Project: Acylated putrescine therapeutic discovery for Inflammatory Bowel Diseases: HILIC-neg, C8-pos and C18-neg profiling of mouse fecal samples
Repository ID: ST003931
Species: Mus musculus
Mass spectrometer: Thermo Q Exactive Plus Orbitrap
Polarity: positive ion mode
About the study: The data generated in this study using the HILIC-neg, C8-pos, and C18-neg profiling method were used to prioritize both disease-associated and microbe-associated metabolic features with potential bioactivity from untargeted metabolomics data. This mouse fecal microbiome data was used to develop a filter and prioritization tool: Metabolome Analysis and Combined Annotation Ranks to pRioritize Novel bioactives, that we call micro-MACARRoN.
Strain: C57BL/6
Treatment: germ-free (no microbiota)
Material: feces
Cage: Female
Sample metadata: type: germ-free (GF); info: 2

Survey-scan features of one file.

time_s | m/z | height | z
436 | 582.678 | 3.4e5 | 2
437 | 568.428 | 9.2e5 | -
437 | 648.484 | 8.6e5 | -
437 | 663.159 | 8.0e5 | 1
437 | 755.883 | 4.0e5 | 3
437 | 963.708 | 2.6e5 | 2
437 | 447.347 | 1.1e6 | 1
437 | 649.152 | 6.5e5 | -
437 | 469.330 | 5.3e5 | 1
437 | 571.421 | 2.7e5 | 2
438 | 649.486 | 2.8e5 | -
438 | 648.818 | 1.0e6 | -
438 | 571.672 | 3.2e5 | 2
439 | 741.876 | 3.4e5 | -
439 | 672.825 | 2.1e5 | -
439 | 409.347 | 7.8e5 | 1
439 | 919.682 | 3.5e5 | -
439 | 941.696 | 2.9e5 | 2
439 | 658.149 | 2.4e5 | 3
439 | 633.808 | 9.7e5 | 3
439 | 726.532 | 5.2e5 | 3
439 | 741.208 | 4.3e5 | 3
439 | 560.415 | 2.6e5 | -
439 | 641.215 | 2.3e5 | -
440 | 560.665 | 3.4e5 | -
440 | 549.408 | 2.6e5 | 2
440 | 619.132 | 8.8e5 | 3
440 | 549.659 | 3.0e5 | -
440 | 646.427 | 3.1e5 | 1
440 | 727.201 | 4.3e5 | -
440 | 442.405 | 4.1e5 | -
440 | 630.209 | 2.9e5 | -
440 | 712.860 | 2.4e5 | -
441 | 920.183 | 3.8e5 | -
441 | 727.535 | 2.4e5 | -
441 | 538.401 | 2.8e5 | -
441 | 711.856 | 6.0e5 | -
442 | 538.903 | 2.2e5 | -
442 | 402.349 | 2.2e5 | -
442 | 538.652 | 3.5e5 | -
442 | 898.170 | 8.1e5 | -
442 | 527.645 | 2.4e5 | -
443 | 712.191 | 7.0e5 | 3
443 | 920.685 | 2.3e5 | -
443 | 697.181 | 7.2e5 | 3
443 | 366.140 | 5.9e5 | -
443 | 608.195 | 3.4e5 | -
443 | 618.951 | 2.5e5 | -
443 | 650.359 | 5.8e5 | 1
443 | 354.373 | 2.8e5 | 1
443 | 619.202 | 2.7e5 | 2
443 | 597.439 | 2.5e5 | -
443 | 527.896 | 2.5e5 | -
443 | 431.352 | 2.2e5 | -
443 | 804.581 | 2.1e5 | -
444 | 897.669 | 7.9e5 | 1
444 | 899.173 | 2.2e5 | -
444 | 789.906 | 3.3e5 | 3
444 | 608.466 | 1.2e6 | 1
444 | 566.419 | 5.0e5 | -
444 | 605.460 | 3.8e5 | -
444 | 650.861 | 3.8e5 | -
444 | 607.945 | 2.6e5 | 2
444 | 596.938 | 2.5e5 | -
444 | 685.466 | 1.1e6 | 1
444 | 645.473 | 6.5e5 | 1
444 | 697.850 | 5.9e5 | -
444 | 804.916 | 2.5e5 | 3
445 | 682.506 | 8.8e5 | 3
445 | 698.184 | 2.8e5 | -
445 | 453.352 | 2.2e5 | 1
446 | 597.189 | 3.7e5 | -
446 | 667.830 | 9.8e5 | 1
446 | 650.537 | 4.2e5 | 1
447 | 775.230 | 3.7e5 | 3
447 | 585.932 | 3.5e5 | 1
447 | 992.729 | 2.8e5 | 1
447 | 790.574 | 2.4e5 | -
447 | 706.599 | 2.2e5 | -
447 | 736.698 | 3.0e5 | 1
447 | 668.165 | 1.1e6 | -
447 | 575.176 | 4.5e5 | -
447 | 430.405 | 4.1e5 | 1
447 | 760.555 | 4.4e5 | 1
447 | 993.231 | 3.2e5 | 1
448 | 668.499 | 6.8e5 | -
448 | 655.493 | 4.2e5 | -
448 | 574.925 | 3.2e5 | 2
448 | 839.532 | 2.8e5 | -
448 | 1099.712 | 6.7e5 | -
448 | 861.513 | 4.0e5 | 1
448 | 586.182 | 3.6e5 | 2
448 | 586.433 | 3.4e5 | -
448 | 971.217 | 3.1e5 | 2
448 | 631.494 | 2.2e5 | -
448 | 634.428 | 2.1e5 | 1
448 | 653.824 | 7.5e5 | -
448 | 760.889 | 5.9e5 | 3
448 | 654.158 | 3.9e5 | -
448 | 655.726 | 2.1e5 | -
448 | 553.391 | 9.0e5 | 1
449 | 746.883 | 2.1e5 | -
449 | 970.716 | 3.2e5 | -
450 | 745.879 | 6.0e5 | 3
450 | 633.461 | 2.2e5 | -
450 | 653.155 | 1.1e6 | 3
450 | 564.169 | 4.2e5 | 2
450 | 563.918 | 3.3e5 | -
450 | 644.719 | 2.5e5 | 2
450 | 471.384 | 2.4e5 | 1
450 | 639.149 | 7.1e5 | -
450 | 746.548 | 5.1e5 | -
450 | 644.468 | 2.3e5 | 2
451 | 638.480 | 1.1e6 | 3
451 | 657.594 | 5.9e5 | 1
451 | 948.703 | 3.8e5 | 2
451 | 639.483 | 3.2e5 | -
451 | 625.142 | 2.2e5 | -
451 | 574.484 | 8.5e5 | 1
451 | 717.197 | 6.9e5 | -
451 | 569.386 | 5.7e5 | 1
451 | 927.693 | 4.2e5 | -
451 | 580.531 | 2.9e5 | 1
451 | 405.373 | 9.8e5 | 1
451 | 564.432 | 8.8e5 | 1
451 | 716.529 | 8.1e5 | 3
451 | 446.421 | 7.5e5 | 1
451 | 429.395 | 6.4e5 | -
451 | 552.912 | 4.0e5 | 2
451 | 633.712 | 3.9e5 | 2
451 | 615.499 | 3.7e5 | 1
451 | 542.156 | 3.4e5 | -
451 | 622.456 | 3.3e5 | 2
451 | 717.532 | 3.1e5 | -
451 | 542.407 | 2.4e5 | -
452 | 731.204 | 7.1e5 | 3
452 | 622.706 | 4.1e5 | 2
452 | 611.699 | 3.4e5 | -
452 | 611.448 | 3.2e5 | -
452 | 633.963 | 2.5e5 | -
452 | 656.496 | 2.0e5 | -
452 | 553.162 | 4.9e5 | 2
452 | 444.421 | 6.3e5 | 1
452 | 427.379 | 4.3e5 | 1
452 | 442.405 | 2.8e5 | 1
452 | 809.922 | 2.7e5 | -
452 | 949.706 | 2.5e5 | -
452 | 748.698 | 2.2e5 | 1
452 | 409.383 | 1.0e6 | 1
452 | 402.395 | 7.8e5 | 1
452 | 449.376 | 6.9e5 | 1
452 | 407.350 | 4.9e5 | 1
452 | 395.368 | 4.0e5 | 1
452 | 541.905 | 3.4e5 | -
453 | 624.807 | 5.1e5 | -
453 | 611.950 | 3.3e5 | -
453 | 702.522 | 7.3e5 | -
453 | 926.690 | 6.7e5 | 2
453 | 612.201 | 2.2e5 | -
453 | 591.418 | 6.1e5 | -
454 | 624.473 | 1.1e6 | -
454 | 530.899 | 2.6e5 | -
454 | 599.447 | 1.2e6 | 1
454 | 701.853 | 9.3e5 | 3
454 | 653.455 | 4.8e5 | 1
454 | 568.428 | 1.1e6 | -
454 | 567.422 | 5.6e5 | -
454 | 600.693 | 3.9e5 | -
454 | 688.181 | 3.6e5 | -
454 | 600.943 | 3.6e5 | 2
454 | 702.857 | 3.3e5 | -
454 | 592.421 | 2.7e5 | -
454 | 837.548 | 2.1e5 | -
454 | 238.068 | 5.2e5 | -
455 | 780.237 | 5.6e5 | 1
455 | 794.578 | 3.2e5 | 3
455 | 809.253 | 2.6e5 | 3
455 | 601.194 | 2.0e5 | -
455 | 631.492 | 5.1e5 | 1
455 | 589.937 | 3.1e5 | -
455 | 520.143 | 2.7e5 | 2
455 | 626.536 | 2.2e5 | 1
456 | 531.150 | 3.1e5 | -
456 | 687.178 | 9.6e5 | 3
456 | 589.686 | 4.4e5 | 2
456 | 999.737 | 2.2e5 | 2
457 | 779.902 | 3.9e5 | 1
457 | 519.892 | 2.2e5 | -
457 | 672.502 | 1.1e6 | 3
457 | 780.571 | 3.7e5 | -
457 | 589.436 | 3.0e5 | -
457 | 766.230 | 2.5e5 | -
458 | 366.140 | 3.4e5 | -
458 | 578.930 | 3.4e5 | -
458 | 659.164 | 2.1e5 | -
458 | 544.510 | 6.7e5 | 1
458 | 765.895 | 4.7e5 | -
458 | 641.354 | 4.8e5 | 2
458 | 409.345 | 2.6e5 | 1
458 | 578.679 | 4.6e5 | -
458 | 673.506 | 4.1e5 | -
458 | 578.428 | 3.9e5 | -
458 | 751.554 | 2.7e5 | -
459 | 637.216 | 3.5e5 | -
459 | 387.363 | 2.2e5 | -
459 | 765.226 | 5.0e5 | 3
459 | 395.368 | 3.7e5 | 1
459 | 673.171 | 7.8e5 | -
459 | 610.381 | 2.4e5 | -
459 | 647.972 | 2.2e5 | 2
459 | 657.827 | 1.2e6 | -
459 | 836.544 | 5.9e5 | 1
459 | 977.723 | 3.4e5 | 2
459 | 640.588 | 2.3e5 | 1
459 | 829.268 | 2.1e5 | -
460 | 658.495 | 8.0e5 | -
460 | 383.367 | 7.3e5 | 1
460 | 750.551 | 6.6e5 | 3
460 | 567.673 | 4.3e5 | -
460 | 567.924 | 3.3e5 | -
460 | 648.223 | 2.7e5 | -
460 | 625.958 | 3.3e5 | -
460 | 337.274 | 4.6e5 | -
460 | 884.545 | 5.0e5 | 1
460 | 788.546 | 3.0e5 | -
460 | 636.965 | 2.5e5 | 2
460 | 828.600 | 2.2e5 | -
461 | 735.875 | 8.2e5 | 3
461 | 418.426 | 6.6e5 | 1
461 | 556.666 | 4.4e5 | 2
461 | 658.830 | 3.7e5 | -
461 | 626.209 | 3.6e5 | -
461 | 762.505 | 2.2e5 | 1
461 | 423.381 | 1.2e6 | 1
461 | 572.526 | 8.4e5 | 1
461 | 401.399 | 7.0e5 | 1
461 | 751.220 | 5.8e5 | -
461 | 556.531 | 3.7e5 | 1
461 | 736.879 | 3.3e5 | -
462 | 615.203 | 5.6e5 | -
462 | 556.416 | 4.0e5 | 2
462 | 626.711 | 2.5e5 | -
462 | 397.368 | 2.2e5 | -
462 | 955.710 | 5.6e5 | 2
462 | 545.660 | 5.0e5 | -
462 | 578.515 | 4.4e5 | 1
462 | 678.509 | 2.8e5 | -
462 | 737.585 | 2.2e5 | -
463 | 643.820 | 1.3e6 | -
463 | 1081.701 | 9.1e5 | 1
463 | 415.357 | 6.2e5 | -
463 | 431.352 | 5.3e5 | 1
463 | 545.409 | 4.5e5 | -
463 | 614.952 | 3.6e5 | 2
463 | 438.347 | 3.4e5 | -
463 | 828.934 | 3.2e5 | -
463 | 1041.678 | 3.0e5 | -
463 | 390.371 | 2.6e5 | -
463 | 443.410 | 2.5e5 | -
463 | 644.490 | 2.5e5 | -
463 | 721.200 | 8.5e5 | 3
463 | 416.387 | 2.8e5 | -
463 | 615.704 | 2.5e5 | -
463 | 529.355 | 2.4e5 | 2
463 | 644.155 | 6.2e5 | -
463 | 626.460 | 3.8e5 | -
463 | 813.924 | 2.8e5 | 3
463 | 600.497 | 2.2e5 | 1
464 | 648.443 | 6.7e5 | 1
464 | 1040.674 | 5.3e5 | -
464 | 847.731 | 4.5e5 | 1
464 | 534.402 | 3.3e5 | -
464 | 447.383 | 2.9e5 | 1
464 | 675.544 | 2.7e5 | -
464 | 772.695 | 2.3e5 | -
464 | 561.488 | 2.2e5 | -
464 | 1050.770 | 2.1e5 | 2
464 | 825.749 | 1.3e6 | 1
464 | 444.420 | 1.3e6 | 1
464 | 451.334 | 5.7e5 | 1
464 | 604.196 | 5.4e5 | -
464 | 750.713 | 5.2e5 | 1
464 | 603.946 | 3.6e5 | 1
464 | 545.911 | 3.3e5 | -
464 | 799.584 | 4.8e5 | 3
464 | 1028.758 | 2.5e5 | -
464 | 534.653 | 4.3e5 | 2
464 | 523.898 | 2.5e5 | -
465 | 706.525 | 9.7e5 | 3
465 | 673.990 | 2.6e5 | -
465 | 799.249 | 4.0e5 | 1
465 | 604.447 | 3.6e5 | -
465 | 673.740 | 2.3e5 | -
465 | 523.396 | 2.3e5 | -
465 | 593.190 | 6.0e5 | -
465 | 593.440 | 4.5e5 | -
466 | 534.904 | 2.8e5 | -
466 | 1006.744 | 2.5e5 | -
466 | 651.476 | 2.2e5 | 2
466 | 444.442 | 6.7e5 | 1
466 | 427.415 | 4.0e5 | 1
466 | 589.448 | 3.4e5 | 1
466 | 770.901 | 3.0e5 | -
466 | 523.647 | 3.0e5 | -
466 | 593.691 | 2.5e5 | -
466 | 502.447 | 2.4e5 | 1
466 | 592.939 | 4.2e5 | -
466 | 1029.259 | 2.5e5 | 2
467 | 691.849 | 1.0e6 | 3
467 | 582.184 | 5.5e5 | -
467 | 784.574 | 4.4e5 | 3
467 | 507.403 | 3.7e5 | 1
467 | 662.733 | 2.9e5 | -
467 | 581.933 | 4.2e5 | -
467 | 651.727 | 3.0e5 | 2
467 | 878.621 | 4.0e5 | -
468 | 582.685 | 2.3e5 | -
468 | 677.174 | 1.2e6 | -
468 | 677.843 | 8.0e5 | -
468 | 769.898 | 5.4e5 | 3
468 | 571.428 | 4.0e5 | -
469 | 678.177 | 4.4e5 | -
469 | 582.434 | 4.0e5 | -
469 | 755.558 | 7.9e5 | 3
469 | 663.502 | 6.3e5 | -
469 | 640.469 | 3.1e5 | 2
469 | 663.836 | 2.4e5 | -
469 | 848.282 | 2.2e5 | -
470 | 740.567 | 6.4e5 | 1
470 | 571.177 | 5.1e5 | -
470 | 559.919 | 4.0e5 | -
470 | 481.366 | 2.2e5 | 1
470 | 718.584 | 8.7e5 | 1
470 | 984.732 | 5.2e5 | 2
470 | 425.399 | 3.9e5 | 1
470 | 474.452 | 2.6e5 | 1
470 | 740.882 | 9.7e5 | -
470 | 755.223 | 6.8e5 | 1
470 | 640.720 | 3.5e5 | -
470 | 1007.246 | 2.7e5 | -
471 | 522.598 | 8.3e5 | 1
471 | 449.376 | 5.3e5 | 1
471 | 570.926 | 4.4e5 | -
471 | 833.607 | 3.1e5 | 3
471 | 409.383 | 4.9e5 | 1
471 | 537.906 | 3.0e5 | -
471 | 655.492 | 2.3e5 | 1
472 | 560.170 | 4.6e5 | 2
472 | 629.714 | 4.5e5 | -
472 | 560.421 | 3.3e5 | -
472 | 819.266 | 3.2e5 | -
472 | 629.462 | 2.9e5 | 2
472 | 741.216 | 6.4e5 | -
472 | 549.164 | 4.3e5 | 2
473 | 594.507 | 5.2e5 | 1
473 | 818.597 | 2.8e5 | 3
473 | 741.549 | 2.4e5 | -
473 | 510.489 | 2.1e5 | -
473 | 698.512 | 2.1e5 | -
473 | 572.526 | 1.0e6 | 1
473 | 581.455 | 4.9e5 | 1
473 | 738.505 | 3.9e5 | 1
473 | 423.360 | 3.8e5 | -
473 | 548.913 | 3.7e5 | 2
473 | 424.364 | 2.1e5 | -
473 | 726.541 | 8.8e5 | -
473 | 607.449 | 5.1e5 | 2
473 | 618.707 | 5.1e5 | 2
473 | 726.875 | 4.6e5 | -
473 | 618.456 | 4.3e5 | 2
473 | 650.536 | 4.1e5 | 1
473 | 701.560 | 3.5e5 | 1
474 | 725.872 | 9.7e5 | 3
474 | 804.256 | 5.4e5 | 3
474 | 401.378 | 5.2e5 | 1
474 | 597.195 | 2.5e5 | -
474 | 711.197 | 1.0e6 | 1
474 | 740.548 | 6.1e5 | -
474 | 706.599 | 5.4e5 | 1
474 | 699.593 | 4.2e5 | -
474 | 554.515 | 3.3e5 | -
474 | 538.408 | 3.1e5 | -
474 | 617.514 | 2.5e5 | 1
474 | 677.243 | 2.4e5 | -
474 | 711.865 | 9.3e5 | -
474 | 607.700 | 5.5e5 | 2
474 | 671.561 | 2.2e5 | 1
475 | 1083.716 | 5.3e5 | 1
475 | 559.472 | 3.8e5 | 1
475 | 666.237 | 3.7e5 | -
475 | 366.140 | 2.3e5 | -
475 | 453.370 | 7.2e5 | 1
475 | 452.363 | 6.2e5 | -
475 | 789.580 | 6.1e5 | 3
475 | 437.376 | 5.4e5 | -
475 | 481.383 | 4.3e5 | 1
475 | 803.921 | 4.1e5 | -
475 | 279.232 | 3.7e5 | -
475 | 701.608 | 3.2e5 | 1
475 | 664.375 | 2.4e5 | 2
